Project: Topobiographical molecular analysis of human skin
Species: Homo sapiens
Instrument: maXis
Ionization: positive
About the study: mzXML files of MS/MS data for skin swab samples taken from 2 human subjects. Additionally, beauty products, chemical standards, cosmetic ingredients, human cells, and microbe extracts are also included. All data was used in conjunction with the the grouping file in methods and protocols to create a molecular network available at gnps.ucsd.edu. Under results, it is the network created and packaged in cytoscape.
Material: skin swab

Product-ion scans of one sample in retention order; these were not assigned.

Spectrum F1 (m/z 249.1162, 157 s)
115.0533  10, 116.0645  5, 128.0623  6, 129.0671  9, 131.0486  5, 131.0987  3, 132.0577  6, 145.0633  6, 159.0809  6, 160.0491  3, 160.0896  4, 169.0666  4, 171.0422  4, 172.0499  4, 172.0812  3, 173.0628  4, 182.0324  4, 187.0743  12, 188.0415  5, 188.0732  6, 189.0939  13, 204.0774  6, 219.1033  6, 221.1138  6, 228.1073  4, 231.0988  7, 234.0910  6, 249.1132  100

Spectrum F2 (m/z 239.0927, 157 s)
103.0569  6, 105.0360  7, 115.0571  6, 137.0980  7, 148.0492  7, 153.0892  7, 155.0560  8, 163.0767  10, 163.1080  5, 165.0886  7, 177.0907  7, 190.0948  6, 194.1370  6, 197.0677  6, 201.0907  6, 205.0395  7, 210.0835  6, 219.1039  5, 228.0832  7, 235.0079  7, 237.1094  9, 237.1676  7, 239.0903  100

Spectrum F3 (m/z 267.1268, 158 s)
106.0040  4, 107.0505  4, 109.1029  4, 115.0535  8, 116.0597  9, 119.0857  4, 121.0595  4, 128.0616  9, 129.0709  6, 141.0683  9, 142.0736  4, 143.0508  4, 157.0279  7, 158.0656  6, 159.0848  6, 161.0847  4, 167.1051  4, 176.0479  4, 187.0758  14, 193.9763  4, 203.1167  4, 204.0807  7, 219.0987  6, 221.1181  6, 237.1178  4, 249.1124  100, 250.1139  23, 265.1388  8

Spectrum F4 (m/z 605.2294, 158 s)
136.0687  34, 153.0720  41, 187.0776  34, 197.0453  45, 212.7748  48, 237.1156  41, 249.1054  30, 249.1458  36, 250.1133  91, 251.1200  34, 267.1539  32, 270.1311  45, 295.0849  36, 309.1345  36, 339.1580  45, 365.1328  100, 366.1426  30, 377.1732  43, 398.1250  38, 402.1696  45, 405.1494  34, 453.0902  34, 490.1628  41, 505.2024  38, 513.1519  39, 589.3373  39, 602.2072  41, 603.2036  50

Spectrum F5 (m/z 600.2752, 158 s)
116.0613  6, 128.0661  6, 143.0855  7, 160.0804  6, 170.0752  6, 175.0725  6, 179.0503  6, 181.0440  7, 181.0847  7, 187.0796  9, 189.0543  9, 201.0902  6, 204.0773  17, 216.0762  6, 231.1048  8, 249.1128  100, 250.1171  21, 251.1240  19, 265.0997  9, 267.1213  94, 268.1277  9, 277.1128  6, 311.1688  6, 365.1387  7, 375.0987  6, 401.1496  6, 465.1071  7, 495.2378  7

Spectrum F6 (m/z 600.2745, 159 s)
107.0505  4, 115.0504  4, 133.0513  4, 146.0735  4, 159.0815  8, 171.0793  5, 176.0815  4, 179.0619  4, 187.0734  8, 189.0953  5, 201.0911  4, 204.0797  13, 219.1019  5, 221.1195  6, 222.1147  3, 231.1060  6, 234.0896  3, 237.1111  7, 237.1921  3, 248.1051  3, 249.1127  100, 250.1158  24, 251.1241  17, 265.1127  4, 267.1225  37, 268.1275  5, 353.8907  4, 417.0935  4

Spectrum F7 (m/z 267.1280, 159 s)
115.0547  20, 116.0635  6, 128.0620  12, 129.0698  9, 131.0484  3, 132.0562  5, 141.0702  6, 144.0544  5, 145.0629  6, 146.0771  4, 161.0621  4, 171.0768  4, 173.0586  7, 174.0706  5, 187.0747  7, 189.0557  4, 189.0860  4, 204.0780  3, 205.0888  5, 217.0838  3, 219.1021  8, 231.1346  4, 232.0820  3, 237.1114  6, 249.1128  100, 250.1174  11, 251.1200  5, 265.1386  5

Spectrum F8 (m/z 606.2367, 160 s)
91.0578  34, 177.0192  27, 214.1254  27, 249.1097  100, 250.1122  41, 251.1120  29, 267.1527  29, 273.0996  27, 291.0550  36, 295.1428  27, 297.1584  27, 313.1076  27, 325.1578  31, 338.0969  29, 347.1534  27, 365.1371  71, 366.1273  30, 390.1638  31, 401.0977  27, 407.1687  31, 433.1162  27, 450.1410  29, 520.1783  30, 535.1949  31, 552.7827  31, 602.7228  29, 603.7344  29, 604.3549  29

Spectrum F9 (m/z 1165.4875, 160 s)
110.0706  5, 115.0887  7, 219.1068  5, 233.1149  6, 249.1126  100, 250.1197  37, 251.1300  8, 267.1222  69, 268.1248  15, 383.1699  5, 387.1536  5, 421.1859  14, 422.1868  8, 484.2078  5, 495.1358  6, 501.1529  5, 539.0839  5, 547.1482  5, 574.1223  5, 579.1733  6, 583.2365  5, 586.1078  5, 605.2252  8, 623.2043  8, 690.1948  9, 893.8257  9, 907.8132  5, 965.2233  5

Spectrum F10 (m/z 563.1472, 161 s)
117.0335  38, 129.0601  26, 133.0681  40, 139.0486  33, 161.0493  26, 187.0775  29, 216.0380  33, 219.1261  33, 231.0713  26, 239.0972  32, 287.1471  32, 295.1529  28, 305.1562  67, 307.1520  28, 327.2079  28, 338.1004  26, 349.1564  28, 349.1861  26, 353.1054  28, 365.1349  53, 455.2507  28, 456.2311  28, 465.2334  29, 525.1102  26, 543.3022  100, 560.3228  56, 561.1523  29, 561.3220  51

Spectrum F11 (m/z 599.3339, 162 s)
97.0339  56, 129.0598  45, 137.0607  40, 159.0196  35, 159.0781  35, 212.0474  40, 213.0991  44, 217.9592  38, 228.0350  40, 249.1136  100, 267.1202  35, 281.1417  35, 283.1420  35, 289.0636  82, 290.0721  84, 325.1720  31, 337.0849  40, 351.1244  44, 385.2546  35, 395.9775  45, 411.1659  44, 470.6672  40, 507.4881  40, 537.2249  42, 574.7081  38, 579.3135  36

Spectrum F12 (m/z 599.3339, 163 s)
129.0511  5, 141.0225  4, 147.0638  4, 151.0404  4, 162.0348  4, 202.0526  5, 249.1082  12, 267.1180  9, 283.1490  7, 289.0335  4, 290.0806  4, 337.1019  11, 353.1802  5, 383.1581  5, 395.1196  6, 399.1052  4, 410.1266  4, 415.0331  6, 425.2494  4, 441.2011  4, 451.1153  4, 467.1586  5, 473.1075  4, 496.2778  5, 569.1263  4, 584.3570  4, 599.3253  100

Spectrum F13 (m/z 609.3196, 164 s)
115.0909  18, 123.0560  16, 163.0767  22, 177.0536  20, 206.0000  19, 231.1259  16, 252.1422  16, 265.1031  28, 267.1235  17, 267.1512  38, 267.9169  16, 304.1837  18, 307.1539  16, 308.1530  17, 343.0538  17, 365.1318  100, 366.1394  17, 374.9947  19, 382.0072  17, 387.8973  16, 392.9925  16, 420.1646  18, 437.2388  18, 499.1921  19, 526.2957  16, 539.2733  16, 561.5867  17, 573.1843  16

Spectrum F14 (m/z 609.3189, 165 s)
133.0866  34, 137.0957  30, 181.0922  36, 205.1221  29, 210.0057  33, 233.0796  31, 265.1489  41, 267.1552  60, 268.1578  30, 283.0653  30, 303.0464  100, 304.0504  24, 307.1487  47, 309.1695  27, 315.1797  27, 321.0055  31, 328.6952  34, 335.1789  27, 337.1035  29, 338.1115  43, 351.1789  46, 365.1373  69, 366.1401  49, 367.1352  36, 499.1833  39, 589.3212  29, 590.3322  29, 607.2305  46

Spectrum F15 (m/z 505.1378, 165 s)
103.0587  70, 125.0601  70, 133.0868  67, 149.1325  64, 177.1118  70, 184.0471  97, 215.0691  73, 215.1449  70, 266.1431  100, 266.1658  61, 269.0343  73, 341.1381  64, 468.2467  58, 471.0818  61, 499.2589  67, 503.2972  39

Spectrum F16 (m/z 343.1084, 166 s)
95.0874  4, 105.0344  16, 109.0281  7, 110.0373  6, 110.0665  4, 111.0825  4, 115.0589  4, 124.0107  4, 125.0233  4, 127.0398  10, 140.0470  6, 153.0523  4, 155.0696  6, 163.0757  51, 164.0328  4, 180.7937  4, 181.0501  100, 182.0512  5, 199.0600  10, 244.9710  4, 269.0148  4, 269.1583  4, 272.0691  5, 289.1453  4, 325.0928  16, 326.0979  4, 327.0824  4, 341.1904  11

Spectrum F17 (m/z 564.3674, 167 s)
131.0714  15, 133.0887  15, 147.0784  13, 158.0060  13, 161.0646  17, 205.0794  13, 221.1351  33, 223.0758  19, 239.1066  15, 244.1284  15, 247.0446  13, 265.1698  13, 312.2183  18, 321.1210  17, 337.1059  23, 353.2328  13, 366.1503  15, 390.1208  16, 391.0638  14, 471.2760  15, 504.1976  16, 533.5178  17, 545.2947  15, 547.3304  100, 548.3295  45, 549.3286  14, 561.1440  15, 562.2891  14

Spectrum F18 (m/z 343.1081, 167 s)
105.0335  17, 105.0747  4, 106.0347  3, 108.0174  4, 109.0294  5, 110.0373  8, 127.0399  3, 140.0473  7, 145.0481  5, 155.0090  3, 155.0695  11, 160.9964  3, 163.0756  41, 164.0811  4, 177.0906  4, 180.9317  4, 181.0493  100, 182.0517  7, 185.1644  4, 193.0498  4, 199.0615  12, 267.1625  4, 269.0082  4, 280.1360  4, 325.0934  23, 326.0904  8, 339.2569  3, 341.1933  6

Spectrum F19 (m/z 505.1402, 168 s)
111.0511  89, 116.9647  74, 119.0467  74, 149.0621  85, 153.0566  89, 181.0483  100, 182.0512  74, 183.0585  70, 247.0946  70, 259.0650  89, 263.1191  81, 273.0241  78, 293.2265  85, 294.1464  81, 351.0799  70, 432.1073  74, 503.1204  67

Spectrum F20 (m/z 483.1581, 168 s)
97.0281  8, 125.0591  7, 135.0502  8, 138.0318  11, 140.0453  17, 147.0856  8, 153.0536  12, 154.0564  8, 155.1451  8, 171.0709  9, 181.0495  100, 182.0541  11, 199.0628  20, 200.0641  8, 201.0507  8, 205.0480  8, 219.0350  8, 231.0661  11, 233.0663  8, 239.1650  8, 283.0834  18, 283.1489  8, 293.0325  8, 313.2379  9, 325.0940  12, 343.1039  17, 390.1757  8, 423.1489  8

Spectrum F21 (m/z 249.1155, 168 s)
91.0578  8, 115.0546  17, 116.0591  14, 117.0701  7, 119.0510  8, 126.0447  8, 131.0881  16, 132.0522  8, 132.9903  7, 133.0683  9, 141.0711  25, 142.0467  11, 142.0775  7, 143.0484  7, 145.0663  14, 159.0820  13, 160.0544  8, 166.1273  8, 174.0638  7, 177.0578  8, 187.0763  27, 201.0846  8, 204.0833  17, 217.0788  7, 221.0847  8, 231.0564  10, 233.1176  8, 249.1120  100

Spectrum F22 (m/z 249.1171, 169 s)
102.0480  31, 115.0533  50, 116.0619  54, 117.0697  53, 128.0592  37, 129.0172  31, 129.0725  38, 132.0587  32, 139.0509  47, 145.0623  32, 146.0793  34, 158.0691  46, 159.0806  85, 161.0586  37, 173.0997  37, 181.0889  37, 187.0778  53, 188.0802  53, 189.0542  32, 189.0919  56, 190.0702  34, 192.0759  54, 193.0774  32, 204.0776  100, 205.0828  59, 212.1314  38, 221.1162  47, 233.1455  34

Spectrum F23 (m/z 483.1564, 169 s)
97.0300  7, 110.0351  14, 124.0061  8, 136.0176  8, 137.0596  7, 138.0291  8, 138.0610  7, 140.0471  21, 141.0744  8, 145.0264  7, 169.0458  7, 181.0502  100, 182.0501  15, 182.9885  7, 199.0591  7, 223.0548  8, 231.0649  16, 239.1249  7, 241.0660  7, 249.0735  7, 265.1384  8, 283.0854  9, 283.1477  7, 325.0923  17, 325.1362  8, 326.0977  7, 343.1017  10, 345.1115  7

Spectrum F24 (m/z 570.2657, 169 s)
144.0607  11, 151.0420  10, 159.0824  13, 161.0973  20, 181.0471  11, 192.0772  10, 203.0713  10, 219.0967  19, 249.1127  100, 250.1146  19, 266.1656  10, 267.1187  36, 268.1209  14, 303.1339  11, 307.1510  21, 316.1155  11, 341.2223  12, 343.1605  13, 350.0933  11, 365.1348  10, 381.1682  13, 397.1218  11, 403.1987  10, 413.0872  13, 455.1447  12, 458.1314  11, 501.4866  12, 567.3585  18

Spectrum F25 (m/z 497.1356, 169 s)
107.0875  8, 108.0236  8, 108.0897  7, 109.0571  8, 137.0615  8, 140.0444  7, 151.0395  7, 153.0545  15, 181.0498  100, 182.0533  17, 199.0593  20, 213.0851  8, 233.0794  8, 241.0533  7, 255.1565  7, 261.0848  9, 267.1610  5, 280.0893  7, 293.1542  8, 313.0756  6, 325.0819  14, 343.1021  22, 357.1330  9, 359.1044  7, 407.1084  7, 434.7934  9, 447.0963  8, 455.1617  8

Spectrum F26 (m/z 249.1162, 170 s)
105.0339  5, 115.0551  14, 116.0630  4, 117.0711  10, 123.1200  4, 128.0630  6, 129.0675  10, 131.0462  4, 141.0702  7, 144.0559  4, 146.0731  4, 149.0960  4, 159.0794  7, 160.0884  6, 163.0715  4, 167.0716  4, 174.0715  4, 176.9662  4, 187.0754  16, 189.0899  11, 211.0585  4, 217.1294  4, 221.1141  6, 224.9801  4, 231.1023  4, 232.1165  4, 235.0565  4, 249.1125  100

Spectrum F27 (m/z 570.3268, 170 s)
98.0944  22, 105.0746  20, 107.9616  20, 113.0587  22, 114.1012  18, 120.0836  22, 133.0865  18, 158.0759  23, 182.0565  18, 185.9507  22, 199.0569  21, 219.0977  38, 247.0820  19, 249.1103  55, 251.1243  18, 267.1259  39, 269.1026  22, 295.9836  19, 323.1522  19, 326.0869  18, 334.0403  24, 361.1694  28, 375.1755  32, 390.1558  20, 401.1175  19, 419.0974  20, 518.9869  21, 570.3245  100

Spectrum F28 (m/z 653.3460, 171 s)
167.0742  4, 181.0506  3, 182.0484  5, 186.1161  5, 262.1396  4, 278.0534  4, 283.0841  5, 294.0713  4, 308.0342  4, 317.0990  5, 327.1517  4, 337.0974  11, 338.1078  9, 353.1977  6, 354.1972  5, 365.1692  5, 387.9442  4, 389.1120  5, 406.1022  5, 473.1637  4, 492.1012  5, 494.1497  5, 553.1098  4, 553.6009  5, 572.1945  5, 650.3962  4, 651.5618  5, 653.3372  100

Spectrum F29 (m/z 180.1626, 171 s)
100.9204  6, 101.0443  8, 101.0961  12, 107.0695  37, 108.0751  21, 113.0566  6, 113.9675  8, 119.0575  7, 123.0053  7, 128.0601  8, 129.0217  11, 131.0440  8, 141.0697  14, 145.0157  8, 149.0353  8, 153.0543  10, 154.0726  20, 155.0832  9, 159.9676  7, 163.1322  100, 164.1325  4, 171.0733  6

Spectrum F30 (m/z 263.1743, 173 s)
99.0437  4, 100.0783  4, 100.9443  5, 100.9903  4, 109.1001  4, 113.0259  5, 125.0978  5, 145.0144  8, 149.0423  4, 154.0782  9, 157.0527  7, 167.0587  6, 182.1069  100, 188.0222  5, 189.0486  4, 209.1548  12, 210.1582  4, 217.0540  14, 219.0915  6, 227.1615  32, 227.2281  5, 228.1662  9, 235.0624  12, 237.0986  12, 238.1144  4, 243.1258  6, 251.0773  6, 261.1092  6

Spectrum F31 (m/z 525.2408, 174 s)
94.0433  8, 98.9765  8, 104.0581  10, 122.0348  12, 129.0698  9, 133.0644  12, 135.0831  9, 137.0597  100, 138.0652  9, 151.0777  8, 163.0737  13, 164.0782  8, 177.0935  8, 181.0492  29, 185.1112  10, 187.0682  9, 267.1583  11, 295.1361  24, 296.1388  12, 325.1025  9, 327.1585  78, 328.1638  11, 343.1031  11, 345.1630  9, 365.1358  33, 366.1401  14, 369.1682  12, 414.1182  8

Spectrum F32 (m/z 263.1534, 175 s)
98.1022  9, 109.0654  8, 109.1033  9, 125.0972  56, 143.1029  15, 144.0892  8, 148.9527  9, 150.1002  8, 169.1205  9, 171.1011  54, 173.9991  9, 182.0805  9, 182.1049  13, 189.1105  35, 190.1079  9, 203.0371  11, 207.1027  9, 209.1553  20, 217.0538  12, 227.1251  100, 227.1608  26, 228.1315  17, 229.1531  10, 232.0423  9, 235.0632  30, 243.1195  16, 245.1375  95, 246.1405  9

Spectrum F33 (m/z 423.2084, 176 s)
94.0433  6, 103.0526  6, 115.0530  11, 122.0362  6, 123.0417  9, 128.0570  7, 131.0495  11, 147.0421  8, 152.0478  10, 152.0846  6, 153.0614  6, 157.0626  6, 163.0753  28, 164.0790  9, 167.0697  100, 168.0729  16, 177.0897  16, 179.0706  8, 181.0826  11, 193.0860  26, 195.1104  6, 219.1042  9, 220.1072  7, 233.1167  11, 237.1148  9, 355.1530  16, 387.1836  10, 405.1923  12

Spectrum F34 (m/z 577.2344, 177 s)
159.0071  22, 167.0709  20, 168.0713  22, 179.0644  22, 183.0530  35, 185.1111  40, 200.9886  20, 222.0197  25, 230.1052  20, 231.0471  20, 243.0328  30, 245.0703  25, 246.1702  23, 261.0482  32, 263.0802  23, 265.1384  20, 267.1577  100, 299.0486  23, 310.0718  23, 316.0765  22, 337.0971  56, 340.0554  23, 407.1848  17, 410.1587  20, 426.0983  20, 553.8767  25, 574.7271  23, 575.1609  42

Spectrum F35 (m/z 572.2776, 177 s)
121.1053  9, 123.0430  9, 131.0508  9, 161.0583  9, 167.0708  73, 181.0498  18, 193.0874  12, 207.0999  14, 219.0996  13, 233.1147  15, 237.1123  12, 255.0675  8, 297.0996  9, 307.1067  13, 343.1028  17, 349.1601  9, 355.1512  12, 365.1273  9, 387.1812  26, 405.1908  100, 406.1964  40, 407.2059  10, 423.1984  43, 424.2045  24, 428.1445  8, 465.1667  8, 513.3767  9, 560.8751  10

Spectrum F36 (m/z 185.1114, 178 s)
97.9743  6, 121.1005  4, 141.9576  5, 150.0833  8, 151.0750  6, 153.0572  5, 165.0502  4, 167.1085  4, 185.1148  100

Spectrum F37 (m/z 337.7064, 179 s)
115.0738  58, 117.0614  58, 149.0244  45, 157.1200  50, 167.0678  47, 232.1334  63, 235.0940  79, 251.0762  55, 255.9924  55, 276.1537  71, 285.1629  76, 310.1034  50, 319.0669  58, 321.1763  55, 322.1711  53, 326.7011  55, 327.0894  53, 329.1866  100, 330.1311  50, 336.1286  42, 336.1787  53

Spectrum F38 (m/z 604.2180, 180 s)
133.0246  14, 135.0479  14, 137.0584  17, 165.0579  13, 197.0757  15, 200.1159  14, 217.0709  15, 227.0904  15, 257.0305  15, 265.1093  14, 266.0522  14, 279.0057  16, 282.0826  13, 296.1034  14, 305.0720  13, 307.1551  15, 308.1604  15, 323.1461  14, 331.1192  40, 337.1033  15, 366.1363  25, 440.1552  13, 447.0880  13, 449.0955  15, 480.2348  15, 601.1806  15, 601.6356  15, 604.2090  100

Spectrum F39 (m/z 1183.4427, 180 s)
167.0705  2, 185.0397  3, 190.0605  2, 235.0962  3, 265.1051  2, 309.0931  4, 332.1753  2, 339.0942  2, 419.1752  2, 420.1722  3, 436.1876  2, 440.1411  5, 441.1500  5, 457.1235  2, 533.1777  2, 572.1802  2, 573.1984  3, 587.9382  2, 588.1901  2, 598.2478  2, 600.2090  3, 600.2567  2, 603.2043  100, 604.1008  2, 604.2091  31, 604.3281  2, 605.2092  11, 1183.4397  6

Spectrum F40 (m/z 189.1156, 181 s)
94.0722  7, 97.1012  10, 101.0362  8, 101.0582  7, 102.0453  10, 107.0867  17, 117.0671  7, 125.0961  100, 126.1016  8, 127.0062  7, 133.1016  6, 135.0800  4, 136.0965  9, 137.0979  6, 143.1094  6, 144.0535  6, 149.0477  5, 153.0899  14, 171.1002  43, 172.1051  8, 189.1135  46

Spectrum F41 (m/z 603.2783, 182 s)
105.0033  2, 133.0292  2, 153.0214  2, 189.0428  5, 205.0838  2, 209.0486  9, 210.0511  3, 223.0994  2, 227.0602  24, 227.1293  3, 228.0626  3, 235.1022  2, 245.0690  15, 246.0770  4, 263.0778  12, 264.0787  4, 265.1093  2, 281.8422  2, 337.2128  2, 401.1484  2, 415.1640  100, 415.3046  2, 415.5072  2, 416.1657  18, 417.1662  4, 419.1777  2, 433.1737  4, 499.6540  2

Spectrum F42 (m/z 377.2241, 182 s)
97.0988  5, 98.1141  5, 117.0701  5, 125.0956  16, 137.0630  5, 153.0916  5, 161.0620  5, 171.1019  100, 172.1037  22, 179.0644  5, 189.1128  88, 190.1150  10, 195.0938  5, 204.1323  5, 218.0591  6, 248.1409  11, 249.1394  5, 252.0885  5, 263.0785  5, 285.1160  7, 286.1206  5, 312.1338  6, 341.2003  6, 344.1519  5, 345.6658  6, 359.1045  5, 374.1750  5, 375.1873  8

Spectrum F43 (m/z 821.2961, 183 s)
229.0421  7, 245.0518  7, 280.0496  8, 290.0622  7, 325.0719  7, 345.0083  7, 345.0581  8, 373.0608  7, 397.2149  7, 415.0941  8, 445.1799  27, 446.1913  21, 447.1899  10, 459.0684  7, 479.1141  7, 481.1330  7, 483.0999  9, 516.1603  7, 633.0644  7, 633.1807  100, 634.1847  44, 635.1813  10, 677.2010  8, 679.2108  9, 731.2143  7, 807.4590  9, 819.2725  7, 819.4575  8

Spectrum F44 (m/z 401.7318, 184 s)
111.0404  8, 134.0931  7, 151.0959  8, 155.0758  7, 173.0345  7, 185.1129  11, 188.1124  8, 236.0209  7, 241.1400  8, 252.1311  8, 271.1385  11, 296.1548  10, 303.1458  8, 305.1545  11, 315.0950  10, 371.1978  8, 382.2146  29, 383.1443  12, 383.7268  11, 390.7346  20, 391.2035  10, 391.2335  12, 391.7327  12, 393.2116  100, 393.7148  36, 394.2165  11, 399.2469  8, 399.7497  8

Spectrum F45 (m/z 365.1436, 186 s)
102.0681  48, 123.0406  61, 124.0771  43, 133.0879  100, 145.1031  50, 167.0648  73, 181.0788  48, 183.0962  48, 184.1145  59, 187.0749  48, 189.0843  45, 191.0715  48, 199.0991  50, 244.1066  45, 249.1929  43, 250.1321  43, 281.1485  48, 309.2289  48, 318.9818  45, 327.2082  45, 329.2047  48, 344.0857  59, 349.1752  43, 362.7305  52, 363.1832  39

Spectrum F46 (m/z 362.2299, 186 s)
99.0438  11, 102.0681  11, 105.0327  24, 124.0837  20, 133.0866  26, 135.0502  16, 155.0956  21, 163.0748  100, 167.0665  12, 175.0909  14, 177.1117  43, 193.1244  15, 199.1262  20, 200.1285  11, 208.1084  10, 219.0968  11, 221.1367  20, 235.1237  11, 262.1130  11, 265.1615  26, 321.0838  11, 324.2217  20, 327.1936  11, 328.1259  11, 334.0914  10, 340.2118  11, 343.1538  28, 345.1468  15

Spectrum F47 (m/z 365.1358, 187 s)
102.0661  6, 124.0483  6, 127.0399  6, 133.0870  5, 141.0698  6, 163.0361  8, 207.1001  6, 243.0113  6, 243.1014  6, 281.1885  6, 300.1335  7, 309.2289  6, 331.2014  6, 345.1375  6, 345.1708  6, 363.1777  16, 365.1363  100

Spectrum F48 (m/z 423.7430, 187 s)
133.0847  13, 181.0467  21, 199.0923  10, 216.1259  18, 253.1409  12, 265.1402  12, 274.1400  16, 296.1533  19, 305.1570  14, 307.1766  11, 349.1864  24, 362.1878  11, 374.1021  10, 390.1286  11, 391.2407  11, 393.2073  14, 404.2366  31, 404.7366  13, 407.2130  12, 411.2631  11, 412.7458  61, 413.2521  34, 413.7506  16, 415.2229  100, 415.7239  89, 416.2227  15, 421.2583  16, 423.7409  60

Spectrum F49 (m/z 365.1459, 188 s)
143.0461  83, 165.0886  63, 167.0614  77, 179.1231  77, 183.1016  87, 192.0705  80, 199.1019  73, 203.0261  80, 209.1221  80, 221.0730  63, 233.0735  63, 234.0671  73, 242.9928  63, 243.1044  50, 248.1395  73, 249.1527  70, 262.0592  70, 265.1192  80, 273.1884  67, 279.1287  67, 281.2286  73, 307.1697  100, 309.2045  63, 324.1800  63, 332.3349  73, 363.1755  47, 363.2134  43

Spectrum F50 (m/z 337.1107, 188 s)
128.0818  39, 135.0456  39, 141.0202  53, 141.0556  43, 143.1055  39, 168.0960  39, 171.0006  39, 175.0619  51, 185.0951  41, 191.1083  53, 221.2178  43, 228.1283  43, 231.0836  55, 253.0871  47, 261.0946  41, 275.1669  39, 282.8613  39, 283.1489  43, 293.1039  41, 301.1642  88, 302.1704  61, 306.0730  43, 317.1416  43, 318.1302  47, 335.1407  29, 335.1813  100

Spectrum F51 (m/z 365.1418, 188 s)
95.0254  60, 103.0567  66, 149.0767  77, 153.0769  77, 158.0685  66, 223.1025  57, 230.1265  57, 243.1016  54, 248.1366  54, 267.0878  57, 289.1419  54, 331.0857  57, 363.1017  54, 363.1614  46, 363.2195  100
